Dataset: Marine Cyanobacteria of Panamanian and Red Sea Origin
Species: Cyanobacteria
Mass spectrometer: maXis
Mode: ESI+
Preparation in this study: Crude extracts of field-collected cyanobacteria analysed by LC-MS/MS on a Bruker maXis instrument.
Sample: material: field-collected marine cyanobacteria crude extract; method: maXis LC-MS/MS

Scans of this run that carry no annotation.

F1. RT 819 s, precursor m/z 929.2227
223.0652; 15,
281.0549; 9,
299.0598; 14,
355.0700; 32,
356.0728; 26,
357.0692; 23,
358.0670; 9,
359.0309; 10,
360.0300; 15,
371.1028; 29,
372.1043; 14,
373.0992; 19,
374.0982; 8,
429.0904; 16,
430.0888; 13,
431.0905; 9,
445.1201; 16,
446.1205; 8,
447.1162; 12,
926.2657; 16,
927.2733; 9,
929.2251; 100

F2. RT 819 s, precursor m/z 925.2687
149.0446; 16,
223.0652; 46,
281.0523; 33,
285.0088; 38,
297.0800; 23,
299.0617; 43,
300.0635; 25,
341.0185; 25,
355.0692; 100,
356.0707; 55,
357.0685; 30,
359.0284; 43,
360.0286; 21,
371.1015; 94,
372.1035; 34,
373.0989; 31,
429.0909; 35,
430.0909; 16,
445.1202; 43,
446.1231; 30,
891.2241; 17,
925.2762; 34

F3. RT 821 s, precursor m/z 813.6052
146.1144; 5,
175.1355; 6,
230.1903; 6,
266.1939; 6,
279.0947; 5,
309.2688; 6,
381.3006; 6,
459.2369; 6,
549.3825; 6,
557.4578; 6,
747.5580; 4,
809.5432; 4,
809.7226; 4,
810.5626; 12,
810.6242; 7,
810.6772; 6,
811.5978; 7,
813.6060; 100

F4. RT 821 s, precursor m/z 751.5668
309.2723; 8,
380.3126; 8,
406.3260; 16,
408.3479; 8,
409.3546; 7,
439.3882; 9,
455.3775; 9,
470.3292; 6,
498.3762; 5,
537.3892; 8,
635.4401; 6,
709.3779; 10,
711.3892; 6,
747.5701; 23,
748.4328; 8,
748.5738; 39,
748.6699; 14,
749.5179; 22,
749.5283; 22,
749.5836; 19,
749.6709; 26,
751.5674; 100

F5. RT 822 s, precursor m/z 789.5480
207.1014; 4,
217.0839; 3,
233.0802; 7,
235.0954; 4,
251.0913; 3,
261.0766; 4,
279.0861; 38,
280.0887; 4,
281.0932; 2,
297.0970; 9,
505.2738; 4,
617.4021; 7,
618.4045; 5,
674.4643; 3,
677.4222; 7,
678.4237; 4,
729.5242; 18,
730.5274; 9,
731.5318; 3,
786.5829; 10,
787.5889; 10,
789.5458; 100

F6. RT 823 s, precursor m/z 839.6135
177.0892; 35,
207.0963; 29,
233.0811; 21,
235.0981; 11,
279.0868; 28,
295.1977; 19,
297.0954; 20,
317.2312; 15,
603.3446; 11,
616.3830; 11,
618.4053; 22,
651.4723; 18,
652.4967; 23,
728.5006; 11,
730.5052; 12,
731.5207; 12,
785.5868; 42,
835.5867; 12,
835.6645; 21,
836.5969; 28,
837.5584; 15,
839.6185; 100

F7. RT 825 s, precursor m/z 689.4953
150.1393; 3,
254.1406; 3,
350.2645; 4,
352.2834; 4,
403.2454; 4,
416.3305; 5,
441.8535; 3,
447.2298; 5,
465.2454; 15,
466.2482; 7,
467.2617; 4,
511.3320; 3,
577.3649; 24,
578.3739; 17,
579.3829; 11,
580.3827; 10,
678.9970; 3,
686.5010; 3,
686.5602; 4,
687.4609; 6,
687.5788; 3,
689.4944; 100

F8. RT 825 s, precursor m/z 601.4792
317.2147; 6,
319.2238; 13,
320.2300; 5,
347.2575; 5,
598.3050; 5,
598.5110; 16,
599.4572; 8,
599.5670; 6,
601.4762; 100

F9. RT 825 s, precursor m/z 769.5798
95.0858; 6,
189.0994; 4,
207.1006; 9,
210.0770; 6,
236.1514; 5,
243.1959; 6,
251.0871; 9,
256.0746; 5,
261.0728; 7,
279.0842; 6,
298.0954; 8,
351.1995; 6,
353.1546; 6,
368.2104; 5,
483.7550; 6,
554.4033; 6,
765.4948; 12,
766.5300; 6,
766.6392; 6,
767.5115; 6,
767.5693; 5,
769.5769; 100

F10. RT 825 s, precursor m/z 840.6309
122.1047; 30,
177.0881; 44,
205.0855; 33,
207.1010; 56,
279.0849; 100,
297.0974; 42,
317.1716; 37,
409.2120; 54,
410.2196; 31,
453.8187; 34,
531.3250; 36,
621.3578; 36,
651.4791; 34,
673.4642; 33,
728.4830; 36,
733.4797; 70,
764.6002; 33,
777.5284; 31,
785.5934; 49,
786.5972; 32,
838.5617; 29,
840.6331; 79

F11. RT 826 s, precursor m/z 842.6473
167.0699; 14,
207.1025; 20,
233.0863; 13,
235.0958; 23,
251.0885; 16,
261.0770; 20,
262.0806; 20,
279.0859; 100,
280.0852; 14,
297.0960; 19,
298.0992; 21,
317.1727; 18,
561.3350; 19,
621.3487; 16,
651.4781; 17,
673.4703; 24,
674.4639; 13,
733.4769; 17,
785.5813; 83,
786.5969; 24,
840.6500; 23,
842.6368; 43

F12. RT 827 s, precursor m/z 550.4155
119.0843; 56,
131.0860; 17,
133.0644; 60,
133.1014; 38,
143.0854; 30,
145.1008; 24,
147.1166; 17,
157.1002; 39,
159.1196; 23,
161.1318; 31,
169.1012; 17,
171.1157; 29,
175.1487; 21,
183.1168; 17,
187.1462; 20,
191.1443; 27,
203.1422; 34,
213.1634; 16,
223.1460; 17,
458.3546; 62,
459.3625; 30,
550.4180; 100
